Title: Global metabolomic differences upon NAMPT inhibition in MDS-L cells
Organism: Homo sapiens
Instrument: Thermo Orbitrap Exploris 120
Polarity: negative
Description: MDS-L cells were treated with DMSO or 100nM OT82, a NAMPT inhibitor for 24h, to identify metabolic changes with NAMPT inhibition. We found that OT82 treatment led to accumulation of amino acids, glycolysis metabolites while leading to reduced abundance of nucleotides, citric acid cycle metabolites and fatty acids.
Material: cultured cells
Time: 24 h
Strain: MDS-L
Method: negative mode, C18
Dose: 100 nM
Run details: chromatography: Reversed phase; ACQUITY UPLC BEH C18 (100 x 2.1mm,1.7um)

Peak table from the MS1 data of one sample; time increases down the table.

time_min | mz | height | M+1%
3.27 | 116.946 | 2.5e4 | -
3.28 | 158.912 | 3.2e4 | -
3.28 | 223.798 | 2.8e4 | -
3.28 | 513.355 | 3.2e4 | -
3.28 | 221.801 | 2.5e4 | -
3.28 | 111.009 | 2.6e4 | -
3.29 | 393.278 | 2.8e5 | 19
3.29 | 196.028 | 5.6e4 | -
3.29 | 171.832 | 5.4e4 | -
3.29 | 215.859 | 2.8e4 | -
3.29 | 433.334 | 2.7e4 | -
3.29 | 99.926 | 2.5e5 | -
3.29 | 403.306 | 5.0e4 | -
3.29 | 199.170 | 3.0e4 | -
3.29 | 259.865 | 2.8e4 | -
3.30 | 478.390 | 7.9e4 | -
3.30 | 147.019 | 4.9e4 | -
3.30 | 217.108 | 3.8e4 | -
3.30 | 257.176 | 3.2e4 | -
3.30 | 789.548 | 2.8e4 | -
3.30 | 299.114 | 2.7e4 | -
3.30 | 117.019 | 2.7e4 | -
3.30 | 116.905 | 2.7e4 | -
3.30 | 207.106 | 2.5e4 | -
3.30 | 333.280 | 4.1e4 | -
3.30 | 73.030 | 2.8e4 | -
3.31 | 199.098 | 4.0e4 | -
3.31 | 115.950 | 3.9e4 | -
3.31 | 311.981 | 3.8e4 | -
3.31 | 654.461 | 3.5e4 | -
3.31 | 163.912 | 3.4e4 | -
3.31 | 122.024 | 3.5e4 | -
3.31 | 595.370 | 2.9e4 | -
3.32 | 121.039 | 2.9e4 | -
3.32 | 395.293 | 3.2e4 | -
3.33 | 185.045 | 3.8e4 | -
3.33 | 116.963 | 3.5e4 | -
3.33 | 249.153 | 3.3e4 | -
3.33 | 701.539 | 3.2e4 | -
3.33 | 538.377 | 3.1e4 | -
3.33 | 397.254 | 3.0e4 | -
3.33 | 720.497 | 2.6e4 | -
3.34 | 599.544 | 9.3e4 | 56
3.34 | 321.211 | 4.3e4 | -
3.34 | 116.893 | 3.2e4 | -
3.34 | 289.093 | 2.7e4 | -
3.34 | 99.926 | 3.2e5 | -
3.34 | 160.937 | 2.2e5 | -
3.34 | 96.009 | 3.8e4 | -
3.34 | 302.073 | 3.7e4 | -
3.34 | 221.067 | 3.6e4 | -
3.34 | 145.087 | 3.0e4 | -
3.34 | 155.035 | 2.8e4 | -
3.34 | 138.020 | 2.8e4 | -
3.34 | 116.899 | 2.5e4 | -
3.35 | 118.016 | 9.5e4 | -
3.35 | 171.832 | 4.9e4 | -
3.35 | 287.994 | 4.5e4 | -
3.35 | 227.056 | 2.7e4 | -
3.35 | 229.144 | 2.5e4 | -
3.35 | 95.952 | 4.9e4 | -
3.35 | 531.065 | 4.4e4 | -
3.35 | 723.516 | 4.0e4 | -
3.35 | 116.947 | 3.6e4 | -
3.36 | 240.081 | 4.6e4 | -
3.36 | 242.176 | 3.3e4 | -
3.36 | 161.936 | 3.0e4 | -
3.37 | 329.161 | 3.1e4 | -
3.37 | 158.082 | 2.8e4 | -
3.37 | 486.273 | 2.6e4 | -
3.37 | 84.009 | 2.5e4 | -
3.37 | 366.222 | 7.0e4 | -
3.37 | 596.348 | 6.0e4 | -
3.37 | 513.355 | 4.1e4 | -
3.37 | 705.571 | 3.7e4 | -
3.37 | 116.943 | 3.7e4 | -
3.37 | 116.913 | 3.4e4 | -
3.37 | 579.357 | 3.3e4 | -
3.37 | 134.047 | 3.2e4 | -
3.37 | 138.890 | 3.1e4 | -
3.37 | 302.073 | 3.1e4 | -
3.37 | 303.109 | 3.1e4 | -
3.37 | 257.176 | 3.0e4 | -
3.37 | 759.508 | 3.0e4 | -
3.37 | 612.385 | 2.8e4 | -
3.37 | 201.040 | 2.8e4 | -
3.38 | 487.268 | 6.1e4 | -
3.38 | 121.944 | 5.4e4 | -
3.38 | 82.029 | 4.0e4 | -
3.38 | 864.569 | 3.9e4 | -
3.38 | 315.145 | 3.4e4 | -
3.38 | 351.221 | 3.3e4 | -
3.38 | 129.976 | 3.2e4 | -
3.38 | 731.436 | 3.1e4 | -
3.38 | 202.970 | 2.8e4 | -
3.38 | 203.074 | 2.8e4 | -
3.38 | 536.406 | 2.8e4 | -
3.38 | 121.039 | 2.6e4 | -
3.38 | 351.122 | 2.6e4 | -
3.38 | 513.365 | 3.4e4 | -
